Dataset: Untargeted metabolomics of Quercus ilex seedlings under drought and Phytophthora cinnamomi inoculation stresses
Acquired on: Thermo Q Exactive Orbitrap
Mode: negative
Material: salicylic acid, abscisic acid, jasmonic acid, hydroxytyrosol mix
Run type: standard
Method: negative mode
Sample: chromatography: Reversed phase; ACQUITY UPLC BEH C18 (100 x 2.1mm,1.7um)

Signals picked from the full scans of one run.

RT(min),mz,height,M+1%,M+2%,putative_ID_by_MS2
0.67,158.9909,1.5e6,-,-,
0.67,112.4046,1.3e6,-,-,
0.67,113.5708,1.3e6,-,-,
0.67,330.9210,1.3e6,-,-,
0.68,112.9855,2.6e9,2,-,
0.68,226.9785,2.2e8,4,1,
0.68,248.9603,4.8e7,4,1,
0.68,210.9624,2.4e7,2,2,
0.68,112.4200,3.2e6,-,-,
0.68,180.9729,3.0e6,-,-,
0.68,152.9780,2.1e6,-,-,
0.68,303.9133,1.4e6,-,-,
0.69,113.5559,5.4e6,-,-,
0.69,112.4188,5.3e6,-,-,
0.72,78.9590,6.5e6,-,-,
0.72,89.0244,1.3e6,-,-,C3H5O3-
0.74,96.9696,7.6e7,0,-,H2O4P-
0.77,96.9719,1.3e6,13,-,
0.87,273.9004,1.2e6,-,-,
0.88,96.9696,7.3e7,-,-,H2O4P-
0.88,78.9590,6.3e6,-,-,
0.91,91.0037,6.8e6,-,-,
0.92,142.9750,2.2e6,-,-,
0.94,112.9897,2.3e6,-,-,
0.95,96.9601,3.5e6,-,-,
1.00,96.9601,3.3e6,-,-,
1.00,204.9022,1.5e6,-,-,
1.05,78.9590,6.3e6,-,-,
1.06,100.9336,2.9e6,-,-,
1.11,96.9696,7.3e7,-,-,
1.11,78.9590,6.1e6,-,-,
1.18,113.9888,7.0e6,-,-,
1.18,78.9590,6.5e6,-,-,
1.18,96.9601,3.4e6,-,-,
1.18,112.9822,2.4e6,-,-,
1.18,117.9286,2.2e6,-,-,
1.18,142.9750,2.2e6,-,-,
1.19,112.9816,2.6e6,-,-,
1.23,198.9363,3.0e6,-,-,
1.25,96.9696,7.3e7,-,-,
1.25,113.9888,6.3e6,-,-,
1.30,78.9590,6.4e6,-,-,
1.30,96.9601,3.0e6,-,-,
1.37,167.0349,2.6e6,10,-,C8H7O4-
1.37,169.0506,1.2e6,11,-,C8H9O4-
1.41,78.9590,6.3e6,-,-,
1.41,96.9601,2.9e6,-,-,
1.42,117.9286,2.1e6,-,-,
1.44,116.9284,1.8e7,-,-,
1.44,113.9888,6.3e6,-,-,
1.46,100.9336,3.0e6,-,-,
1.55,78.9590,6.1e6,-,-,
1.55,112.9815,2.3e6,-,-,
1.55,117.9286,2.1e6,-,-,
1.55,142.9750,2.1e6,-,-,
1.56,113.9888,6.2e6,-,-,
1.56,161.0455,2.2e6,-,-,
1.56,153.0193,2.2e6,-,-,
1.65,112.9855,2.8e8,-,-,
1.65,96.9601,2.5e6,-,-,
1.71,96.9602,2.5e6,-,-,
1.75,96.9696,6.9e7,-,-,
1.75,142.9750,1.9e6,-,-,
1.76,113.9888,5.9e6,-,-,
1.76,100.9336,2.8e6,-,-,
1.78,96.9601,2.4e6,-,-,
1.78,112.9813,2.1e6,-,-,
1.80,112.9816,2.4e6,-,-,
1.82,116.9284,1.8e7,-,-,
1.82,117.9286,2.1e6,-,-,
1.83,96.9601,2.5e6,-,-,
1.94,117.9286,2.0e6,-,-,
1.95,116.9284,1.7e7,-,-,
1.98,96.9601,2.3e6,-,-,
1.98,112.9896,1.8e6,-,-,
1.99,113.9888,5.9e6,-,-,
1.99,78.9590,5.5e6,-,-,
2.03,78.9589,5.1e6,-,-,
2.09,96.9696,6.7e7,-,-,
2.09,116.9284,1.6e7,0,-,
2.09,78.9590,5.7e6,-,-,
2.09,112.9896,1.9e6,-,-,
2.09,142.9750,1.8e6,-,-,
2.10,113.9888,6.0e6,-,-,
2.17,117.9286,1.9e6,-,-,
2.20,116.9284,1.6e7,-,-,
2.20,113.9888,6.0e6,1,-,
2.20,176.9359,4.0e6,-,-,
2.20,112.9817,2.2e6,-,-,
2.25,96.9602,2.1e6,-,-,
2.29,112.9855,2.8e8,-,-,
2.29,91.0037,6.4e6,3,-,
2.29,176.9359,4.3e6,-,-,
2.30,96.9696,6.7e7,-,-,
2.33,112.9818,2.5e6,-,-,
2.39,78.9590,5.5e6,-,-,
2.40,113.9888,6.5e6,-,-,
2.40,91.0037,6.0e6,-,-,
2.48,78.9590,5.1e6,-,-,
2.49,96.9601,1.9e6,-,-,
